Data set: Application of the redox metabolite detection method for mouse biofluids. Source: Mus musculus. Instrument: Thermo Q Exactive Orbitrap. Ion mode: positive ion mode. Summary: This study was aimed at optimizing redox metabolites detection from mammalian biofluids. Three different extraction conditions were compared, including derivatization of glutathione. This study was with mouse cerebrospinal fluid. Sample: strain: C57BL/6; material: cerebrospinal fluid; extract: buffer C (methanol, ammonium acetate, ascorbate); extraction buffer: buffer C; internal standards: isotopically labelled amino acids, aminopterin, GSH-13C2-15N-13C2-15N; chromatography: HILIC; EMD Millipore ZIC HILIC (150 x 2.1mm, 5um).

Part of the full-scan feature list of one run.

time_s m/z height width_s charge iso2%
335 149.111 2.7e4 33 - -
335 405.299 2.6e4 24 - -
335 193.122 2.4e4 41 - -
335 153.127 2.2e4 27 - -
335 388.254 1.8e4 11 - -
337 262.165 3.8e4 33 - -
337 183.083 2.9e4 12 - -
338 344.227 1.9e4 11 - -
340 247.042 6.7e4 44 - -
340 138.116 5.3e4 23 - -
340 194.175 3.3e4 33 - -
340 836.767 2.1e4 23 - -
340 128.071 1.9e4 9 - -
340 343.187 1.9e4 14 - -
343 448.350 3.1e4 15 - -
343 239.128 2.6e4 20 - -
343 195.138 2.3e4 15 - -
343 376.059 2.0e4 39 - -
343 340.268 1.7e4 15 - -
344 244.932 3.5e4 86 - -
344 906.843 2.2e4 18 - -
344 154.086 2.1e4 15 - -
344 466.410 2.0e4 23 - -
344 214.191 1.9e4 8 - -
344 220.133 1.9e4 17 - -
344 87.044 1.8e4 14 - -
346 496.420 3.1e4 84 - -
346 601.522 2.5e4 24 - -
346 293.195 2.5e4 51 - -
346 346.310 2.4e4 21 - -
346 657.584 2.3e4 9 - -
346 138.055 2.3e4 27 - -
346 247.226 2.3e4 47 - -
346 118.065 2.2e4 6 - -
346 864.798 1.8e4 20 - -
346 810.751 1.8e4 14 - -
347 162.099 3.2e4 42 - -
347 220.177 2.8e4 23 - -
347 712.642 2.4e4 29 - -
347 457.158 2.0e4 12 - -
349 142.086 2.8e4 66 - -
349 217.107 2.3e4 36 - -
349 270.279 2.0e4 12 - -
349 140.143 1.8e4 11 - -
350 341.218 3.5e4 21 - -
350 439.382 2.6e4 15 - -
350 193.159 2.6e4 32 - -
350 356.221 1.8e4 9 - -
352 202.119 3.3e4 26 - -
352 263.076 3.1e4 21 - -
352 169.086 2.0e4 18 - -
353 580.322 4.0e4 26 - -
353 234.982 4.0e4 83 - -
353 378.357 3.2e4 86 - -
353 477.397 2.9e4 39 - -
353 227.175 2.6e4 26 - -
353 167.081 2.5e4 53 - -
353 535.265 2.3e4 21 - -
353 177.112 2.2e4 15 - -
353 550.217 1.8e4 12 - -
355 209.003 2.0e4 9 - -
356 220.182 2.6e4 71 - -
356 151.121 2.5e4 42 - -
356 112.051 2.5e4 23 - -
356 280.162 1.9e4 20 - -
358 144.175 4.0e4 140 - -
358 340.971 3.6e4 59 - -
358 270.217 2.7e4 14 - -
358 291.070 2.4e4 14 - -
359 127.073 5.7e4 26 - -
359 285.200 3.0e4 17 - -
359 123.080 2.3e4 24 - -
359 230.175 2.2e4 27 - -
359 361.221 2.2e4 8 - -
359 425.364 2.0e4 17 - -
359 156.102 1.8e4 14 - -
361 175.071 3.6e4 21 - -
361 279.046 3.3e4 29 - -
361 79.021 2.1e4 39 - -
361 154.134 2.0e4 15 - -
361 251.070 1.9e4 11 - -
362 261.121 6.8e4 57 - -
362 321.975 3.3e4 35 - -
362 278.269 3.0e4 53 - -
362 150.128 2.5e4 21 - -
362 151.075 2.3e4 15 - -
362 191.111 2.1e4 6 - -
364 229.043 3.5e4 41 - -
364 269.124 3.1e4 18 - -
364 418.949 3.0e4 41 - -
364 173.201 2.8e4 51 - -
364 130.154 2.5e4 12 - -
364 149.111 2.2e4 15 - -
365 250.051 3.2e4 26 - -
365 223.063 2.2e4 24 - -
367 190.993 3.9e4 35 - -
367 193.008 3.0e4 51 - -
367 414.986 3.0e4 29 - -
367 295.023 2.5e4 20 - -
367 103.956 2.3e4 24 - -
367 658.509 2.2e4 14 - -
367 376.305 2.1e4 18 - -
367 417.376 2.1e4 14 - -
367 300.201 2.0e4 29 - -
367 336.105 1.8e4 20 - -
369 155.054 5.1e4 17 - -
369 193.054 4.3e4 35 - -
369 190.972 2.7e4 24 - -
369 370.431 2.7e4 8 - -
370 156.987 9.6e4 27 - -
370 166.052 3.9e4 26 - -
370 469.017 3.5e4 29 - -
370 186.160 3.3e4 38 - -
370 426.210 2.5e4 8 - -
370 170.118 2.4e4 26 - -
372 451.007 1.1e5 33 - -
372 144.987 8.1e4 36 - -
372 167.048 4.0e4 30 - -
372 127.087 2.3e4 11 - -
372 483.408 2.1e4 24 - -
372 221.074 2.1e4 15 - -
373 436.959 3.3e4 32 - -
373 549.412 3.0e4 51 - -
373 183.061 2.6e4 14 - -
373 156.029 2.0e4 12 - -
375 448.991 2.9e4 27 - -
375 173.119 2.7e4 14 - -
375 91.054 2.2e4 23 - -
375 200.201 2.0e4 11 - -
376 197.165 7.5e4 17 - -
376 170.165 6.7e4 74 - -
376 432.996 4.0e4 33 - -
376 124.024 3.9e4 30 - -
376 407.184 3.7e4 11 - -
376 306.300 3.5e4 84 - -
376 226.097 3.0e4 62 - -
376 230.006 3.0e4 23 - -
376 176.092 2.8e4 33 - -
376 665.465 2.5e4 17 - -
376 293.195 2.2e4 9 - -
378 140.002 7.7e4 20 - -
378 129.139 4.5e4 42 - -
378 557.246 3.9e4 53 - -
378 233.046 2.6e4 20 - -
378 242.284 2.5e4 24 - -
378 280.162 2.3e4 15 - -
379 218.987 6.8e4 39 - -
379 142.035 5.3e4 26 - -
379 233.113 3.4e4 14 - -
379 158.012 3.3e4 18 - -
379 227.079 3.2e4 20 - -
379 151.121 2.8e4 32 - -
379 227.200 2.0e4 12 - -
381 198.087 9.1e4 9 - -
381 155.154 9.1e4 20 - -
381 241.079 8.9e4 8 - -
381 249.061 3.5e4 11 - -
381 206.077 3.1e4 15 - -
381 222.055 3.0e4 23 - -
381 278.247 2.4e4 36 - -
381 199.039 2.3e4 20 - -
381 98.975 2.1e4 6 - -
382 319.065 6.2e4 8 - -
382 203.103 5.9e4 21 - -
382 194.102 4.3e4 39 - -
382 141.066 3.9e4 30 - -
382 341.047 3.6e4 8 - -
382 143.118 3.3e4 35 - -
382 128.071 3.1e4 63 - -
382 252.123 3.0e4 32 - -
382 154.086 2.8e4 17 - -
382 364.123 2.6e4 6 - -
382 131.118 2.6e4 78 - -
382 436.304 2.1e4 18 - -
382 157.122 2.1e4 12 - -
384 171.076 1.1e5 9 - -
384 109.063 1.1e5 11 - -
384 129.066 1.1e5 9 - -
384 104.053 6.3e4 14 - -
384 102.055 6.2e4 18 - -
384 84.044 5.6e4 12 - -
384 140.044 4.3e4 14 - -
384 159.092 3.9e4 14 - -
384 157.071 3.8e4 8 - -
384 332.005 3.5e4 149 - -
384 550.217 2.6e4 24 - -
385 176.038 7.8e4 9 - -
385 146.060 5.1e4 18 - -
385 147.076 4.3e4 6 - -
385 118.065 3.6e4 29 - -
385 445.120 3.1e4 33 - -
385 143.082 3.0e4 33 - -
385 822.751 2.7e4 51 - -
385 144.081 2.7e4 21 - -
385 122.060 2.2e4 17 - -
387 126.066 2.9e4 27 - -
387 685.202 2.8e4 124 - -
387 170.118 2.8e4 30 - -
387 183.102 2.7e4 91 - -
387 279.180 2.5e4 17 - -
387 464.144 2.4e4 14 - -
387 156.102 2.2e4 24 - -
388 222.097 6.9e4 44 - -
388 74.098 5.4e4 14 - -
388 334.924 5.1e4 8 - -
388 148.988 4.8e4 8 - -
388 214.191 4.2e4 53 - -
388 214.253 3.6e4 77 - -
388 337.143 2.9e4 29 - -
388 172.966 2.8e4 8 - -
388 878.812 2.8e4 18 - -
388 124.039 2.6e4 95 - -
388 174.112 2.6e4 26 - -
388 294.263 2.5e4 17 - -
388 874.783 2.5e4 14 - -
388 122.096 2.4e4 26 - -
388 444.404 1.9e4 29 - -
390 384.978 1.1e5 14 - -
390 182.190 9.6e4 56 - -
390 466.932 6.2e4 6 - -
390 186.944 6.2e4 12 - -
390 199.063 3.8e4 20 - -
390 393.169 3.6e4 11 - -
390 334.338 3.3e4 35 - -
390 665.465 3.3e4 51 - -
390 477.397 3.0e4 33 - -
390 346.310 2.9e4 30 - -
390 251.070 2.4e4 9 - -
390 361.222 2.1e4 14 - -
391 267.155 3.1e4 29 - -
391 103.956 2.7e4 78 - -
391 314.146 2.7e4 27 - -
391 256.175 2.5e4 68 - -
391 193.122 2.3e4 14 - -
393 305.303 3.2e4 42 - -
393 193.002 2.9e4 14 - -
393 280.162 2.5e4 15 - -
393 116.071 2.2e4 17 - -
394 266.074 7.0e4 14 - -
394 201.087 2.3e4 20 - -
394 417.376 2.0e4 17 - -
396 487.178 3.2e4 8 - -
396 252.123 3.0e4 11 - -
396 125.096 2.5e4 36 - -
396 122.060 2.1e4 6 - -
397 74.098 5.7e4 9 - -
397 182.165 2.8e4 14 - -
397 169.086 1.9e4 12 - -
399 186.076 6.2e4 42 - -
399 246.094 5.9e4 18 - -
399 217.068 3.4e4 12 - -
399 162.998 2.4e4 11 - -
400 759.220 2.5e4 26 - -
400 158.190 2.4e4 15 - -
400 226.097 2.3e4 21 - -
400 288.253 2.2e4 8 - -
402 160.024 3.1e4 20 - -
402 234.149 2.2e4 18 - -
402 230.175 2.1e4 15 - -
403 267.058 8.2e4 18 - -
403 178.035 4.5e4 77 - -
403 612.181 3.4e4 217 - -
403 601.522 3.3e4 56 - -
403 329.159 2.6e4 18 - -
403 239.128 2.5e4 27 - -
403 156.102 2.3e4 33 - -
403 372.319 2.2e4 15 - -
403 654.565 2.2e4 30 - -
403 418.949 2.2e4 11 - -
405 195.061 5.2e4 17 - -
405 466.981 5.1e4 23 - -
405 205.118 5.0e4 17 - -
405 200.017 4.6e4 17 - -
405 247.042 4.4e4 20 - -
405 643.020 3.7e4 12 - -
405 157.061 3.5e4 20 - -
405 422.384 2.6e4 20 - -
405 194.175 2.4e4 50 - -
405 220.182 2.3e4 33 - -
405 416.214 2.1e4 15 - -
406 223.092 4.4e4 15 - -
406 126.055 3.9e4 94 - -
406 122.096 3.2e4 30 - -
406 339.975 3.0e4 17 - -
406 251.034 3.0e4 17 - -
406 106.086 2.4e4 11 - -
406 574.494 2.0e4 17 - -
408 340.971 9.8e4 23 - -
408 321.094 7.1e4 20 - -
408 144.987 6.2e4 44 - -
408 554.980 5.8e4 18 - -
408 148.097 5.4e4 24 - -
408 879.022 4.6e4 11 - -
408 285.200 3.8e4 47 - -
408 752.513 3.7e4 117 - -
408 407.030 3.3e4 8 - -
408 317.149 3.1e4 41 - -
408 196.126 2.7e4 53 - -
408 300.201 2.6e4 27 - -
408 658.509 2.5e4 27 - -
408 429.012 2.3e4 9 - -
408 510.311 2.2e4 32 - -
408 186.168 2.2e4 14 - -
408 219.005 2.1e4 9 - -
409 367.143 1.1e5 21 - -
409 665.015 9.3e4 18 - -
409 190.972 5.9e4 21 - -
409 183.149 3.8e4 30 - -
409 87.092 3.1e4 65 - -
409 340.267 2.9e4 32 - -
409 152.057 2.9e4 20 - -
409 142.159 2.8e4 14 - -
409 448.085 2.8e4 17 - -
409 227.175 2.5e4 36 - -
409 658.998 2.4e4 12 - -
409 193.002 2.3e4 20 - -
409 376.060 2.3e4 8 - -
411 207.062 5.3e4 17 - -
411 280.150 5.3e4 17 - -
411 166.107 4.7e4 30 - -
411 169.170 3.9e4 95 - -
411 296.981 3.3e4 15 - -
411 165.113 2.5e4 8 - -
411 278.269 2.5e4 33 - -
411 189.123 2.4e4 26 - -
411 848.766 2.1e4 23 - -
412 160.097 4.2e4 26 - -
412 235.154 2.1e4 15 - -
414 261.144 3.1e4 14 - -
414 278.012 2.9e4 38 - -
414 405.299 2.5e4 69 - -
414 372.318 2.2e4 11 - -
415 217.082 4.6e4 14 - -
415 235.056 2.6e4 20 - -
415 230.175 2.1e4 15 - -
415 80.049 2.1e4 15 - -
415 370.431 2.0e4 12 - -
417 130.086 6.1e4 32 - -
417 275.258 3.9e4 139 - -
417 277.179 3.2e4 32 - -
417 600.467 3.0e4 50 - -
417 240.180 2.7e4 26 - -
417 247.226 2.6e4 42 - -
417 485.189 2.6e4 11 - -
417 254.175 2.2e4 29 - -
417 193.122 2.0e4 9 - -
418 196.980 7.8e4 48 - -
418 273.048 4.6e4 11 - -
418 469.017 4.3e4 68 - -
418 198.112 3.6e4 279 - -
418 284.331 2.8e4 48 - -
418 205.137 2.7e4 45 - -
418 127.050 2.6e4 17 - -
418 141.139 2.5e4 20 - -
420 243.170 9.7e4 18 - -
420 158.045 3.8e4 17 - -
420 87.044 2.2e4 12 - -
421 198.974 3.7e4 9 - -
421 144.927 3.4e4 42 - -
421 135.080 3.1e4 133 - -
421 277.237 2.7e4 30 - -
421 220.177 2.5e4 81 - -
421 84.044 2.4e4 9 - -
421 242.284 2.3e4 30 - -
421 249.206 2.1e4 11 - -
423 72.081 1.0e5 21 - -
423 175.071 6.6e4 15 - -
423 197.053 4.5e4 15 - -
423 228.050 3.6e4 14 - -
423 155.010 3.1e4 14 - -
423 496.420 2.7e4 54 - -
423 123.080 2.1e4 12 - -
424 252.123 2.9e4 30 - -
424 158.190 2.1e4 14 - -
426 74.098 5.5e4 59 - -
426 169.122 3.4e4 136 - -
426 234.982 2.4e4 12 - -
427 141.091 3.4e4 96 - -
427 262.091 3.0e4 20 - -
427 334.337 3.0e4 20 - -
427 234.149 2.9e4 14 - -
427 285.200 2.7e4 21 - -
427 146.081 2.6e4 15 - -
427 208.133 2.2e4 8 - -
427 122.060 2.2e4 29 - -
427 167.081 1.9e4 8 - -
429 123.097 4.6e4 17 - -
429 215.035 3.4e4 17 - -
429 346.310 2.3e4 24 - -
430 360.977 4.0e4 139 - -
430 557.246 3.9e4 56 - -
430 132.110 3.2e4 35 - -
430 483.408 2.8e4 29 - -
430 759.220 2.8e4 23 - -
430 439.381 2.7e4 59 - -
430 124.039 2.7e4 29 - -
430 372.318 2.4e4 14 - -
430 616.476 2.1e4 17 - -
432 194.175 3.2e4 8 - -
432 173.118 3.0e4 33 - -
